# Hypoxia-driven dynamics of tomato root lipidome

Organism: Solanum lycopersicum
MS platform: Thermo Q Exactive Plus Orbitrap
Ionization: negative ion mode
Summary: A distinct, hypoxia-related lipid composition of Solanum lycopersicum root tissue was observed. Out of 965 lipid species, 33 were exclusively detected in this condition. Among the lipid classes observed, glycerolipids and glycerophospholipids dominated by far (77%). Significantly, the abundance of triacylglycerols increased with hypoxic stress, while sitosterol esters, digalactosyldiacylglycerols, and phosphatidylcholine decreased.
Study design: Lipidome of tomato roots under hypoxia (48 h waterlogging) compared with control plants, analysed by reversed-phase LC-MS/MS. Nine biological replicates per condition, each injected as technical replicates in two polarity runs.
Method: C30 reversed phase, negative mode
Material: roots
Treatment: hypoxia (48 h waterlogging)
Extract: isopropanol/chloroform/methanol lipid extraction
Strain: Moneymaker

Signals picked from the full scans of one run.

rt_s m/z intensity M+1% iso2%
764 117.9272 3.5e5 - -
764 142.9277 2.1e5 - -
764 133.9222 2.0e5 - -
764 784.5132 1.7e5 53 -
764 231.9312 1.5e5 - -
764 138.0183 1.2e5 - -
764 224.8797 8.1e4 - -
764 213.9100 7.3e4 - -
764 134.9204 5.8e4 - -
764 793.5140 1.4e5 48 21
764 173.9252 6.4e4 - -
766 774.5728 6.1e4 44 -
767 248.9601 1.2e5 - -
767 764.5452 1.2e5 50 -
774 112.9800 6.4e4 - -
775 113.0237 6.6e4 - -
776 116.9194 1.3e5 - -
777 742.5354 7.4e4 - -
779 103.0385 9.9e4 - -
779 131.0336 7.7e4 - -
779 756.5180 6.7e4 48 15
782 100.9321 2.4e5 - -
783 132.9221 4.9e5 - -
783 688.4917 3.0e5 34 9
783 891.5444 1.3e5 48 12
786 962.6132 4.3e5 37 10
786 116.9196 1.7e5 - -
786 100.9321 3.6e5 - -
791 790.5604 2.2e5 49 -
791 529.5306 8.2e4 - -
793 103.0385 9.8e4 - -
793 158.9897 6.5e4 - -
794 574.5320 5.5e5 - -
794 397.3684 2.5e5 27 5
794 565.5094 8.4e4 40 32
795 835.5340 3.5e5 50 16
795 642.5196 1.7e5 - -
795 592.5283 1.2e5 44 -
795 113.0230 1.1e5 - -
796 717.4711 1.7e5 - -
796 146.9223 1.1e5 - -
796 112.9873 7.5e4 - -
796 987.6257 1.3e5 66 22
796 600.5206 8.7e4 33 -
796 112.9455 8.0e4 - -
797 145.0493 1.9e5 - -
797 117.9272 1.8e5 - -
797 158.9896 6.1e4 - -
798 113.9874 4.0e5 - -
798 117.9349 2.1e5 - -
798 226.9779 1.5e5 - -
798 718.4747 8.5e4 - -
798 786.5730 7.4e4 63 23
799 212.9101 2.1e5 - -
799 112.9445 9.7e4 - -
799 812.5448 9.5e4 45 -
799 648.4816 6.8e4 47 -
800 116.9194 3.0e5 - -
800 121.0280 1.3e5 10 -
800 697.4812 8.5e4 - -
800 117.9176 7.7e4 - -
800 112.9801 1.0e5 - -
801 580.4943 1.2e5 - -
801 113.9874 2.7e5 - -
802 113.9248 1.3e5 - -
803 116.9194 2.8e5 - -
804 224.8796 6.8e4 - -
805 799.6104 7.7e4 - -
806 145.0493 1.9e5 - -
806 146.9224 1.0e5 - -
806 807.5296 8.1e4 46 15
807 218.8772 6.9e4 - -
808 146.9224 9.2e4 - -
809 134.8933 1.3e5 - -
809 113.0236 6.7e4 - -
811 854.5915 1.3e5 52 17
811 100.9320 5.6e5 - -
812 220.8768 1.1e5 - -
812 221.8781 7.6e4 - -
812 100.9321 5.7e5 - -
812 116.9194 2.8e5 - -
812 222.8775 1.7e5 - -
812 814.4332 1.2e5 61 -
814 863.4368 6.7e4 - -
814 216.8789 1.0e5 - -
816 113.9874 2.3e5 - -
818 113.0230 1.0e5 - -
818 112.9798 8.6e4 - -
818 747.5180 3.2e5 45 12
818 146.9224 1.1e5 - -
819 742.5300 2.1e5 - -
822 702.5077 8.8e4 - -
822 112.9803 8.4e4 - -
823 112.9450 6.4e4 - -
824 113.0231 8.8e4 - -
825 774.5369 1.1e5 32 9
825 112.9803 8.0e4 - -
827 773.5336 2.3e5 - -
828 861.5494 2.9e5 53 17
828 975.6255 2.9e5 56 19
828 112.9803 9.0e4 - -
829 134.8933 1.1e5 - -
829 248.9601 1.5e5 - -
829 112.9806 8.1e4 - -
831 800.5445 1.9e5 45 -
831 987.6256 1.1e5 44 16
833 136.8903 6.3e4 - -
833 113.9874 3.3e5 - -
833 134.8934 1.7e5 - -
835 117.9176 1.1e5 - -
835 134.8933 2.1e5 - -
836 112.9800 1.2e5 - -
836 849.5495 1.8e5 49 16
837 146.9220 9.9e4 - -
838 708.5455 9.7e4 - -
839 113.9874 4.1e5 - -
839 112.9441 8.3e4 - -
840 113.0232 1.3e5 - -
840 837.5730 8.4e4 47 22
840 697.4813 6.9e4 - -
841 116.9195 4.3e5 - -
841 117.9349 2.6e5 - -
841 766.5390 3.4e5 44 11
841 158.9896 9.9e4 - -
842 112.9804 1.5e5 - -
843 786.5289 3.1e5 42 15
843 112.9447 1.2e5 - -
843 226.9779 3.9e5 - -
843 117.9349 3.5e5 - -
843 685.4811 2.8e5 40 12
843 156.9799 2.8e5 6 14
843 113.9248 1.9e5 - -
843 114.9884 1.0e5 - -
843 213.9100 6.2e4 17 -
845 113.9874 5.2e5 - -
845 116.9194 5.0e5 - -
845 149.9356 3.6e5 - -
845 112.9802 1.6e5 - -
845 113.0232 1.5e5 - -
845 117.9176 1.4e5 - -
845 200.8580 6.1e4 - -
845 258.9006 1.4e5 - -
846 142.9277 1.8e5 - -
847 160.9781 6.4e4 - -
848 117.9349 3.0e5 - -
848 129.0543 8.9e4 - -
849 116.9194 4.4e5 - -
849 103.0385 1.1e5 - -
849 146.9222 1.1e5 - -
849 157.0494 6.9e4 - -
849 113.0242 6.1e4 - -
850 112.9453 8.8e4 - -
852 113.9874 3.7e5 - -
854 735.5180 4.2e5 42 10
854 134.8933 1.8e5 - -
857 113.0231 9.5e4 - -
859 954.6587 2.0e5 57 19
859 113.9874 4.1e5 - -
859 567.3818 1.6e5 42 31
859 778.5599 1.1e5 40 -
859 128.0339 6.1e4 - -
860 702.5077 3.4e5 46 -
860 112.9808 1.3e5 - -
861 112.9804 1.4e5 - -
861 773.5334 1.1e5 - -
861 766.5389 6.8e4 40 -
862 113.9248 2.0e5 - -
863 116.9194 3.9e5 - -
863 142.9277 1.7e5 - -
863 112.9807 1.3e5 - -
863 143.0701 6.5e4 - -
864 582.5101 6.6e4 - -
864 112.9453 1.1e5 - -
864 158.9897 9.7e4 - -
865 113.9874 4.6e5 - -
866 754.5389 3.5e5 42 16
866 799.5575 3.4e5 48 15
866 650.4975 6.9e4 44 -
866 116.9196 3.1e5 - -
868 411.3842 5.2e5 28 5
868 761.5336 1.6e5 50 14
871 842.5912 2.2e5 - -
871 127.0386 5.8e4 - -
871 601.3430 2.0e5 - -
872 603.3397 1.2e5 37 19
872 112.9444 1.1e5 - -
872 843.5947 1.2e5 30 -
872 131.0336 9.8e4 - -
872 431.3527 6.6e4 - -
872 158.9897 8.5e4 - -
873 602.3464 6.9e4 - -
873 116.9197 1.9e5 - -
874 112.9802 1.4e5 - -
877 248.9601 2.5e5 - -
877 825.5732 2.2e5 51 14
877 963.6256 2.1e5 61 20
877 146.9224 1.0e5 - -
877 788.5464 6.2e4 - -
879 113.9874 5.1e5 - -
879 587.4678 2.5e5 43 -
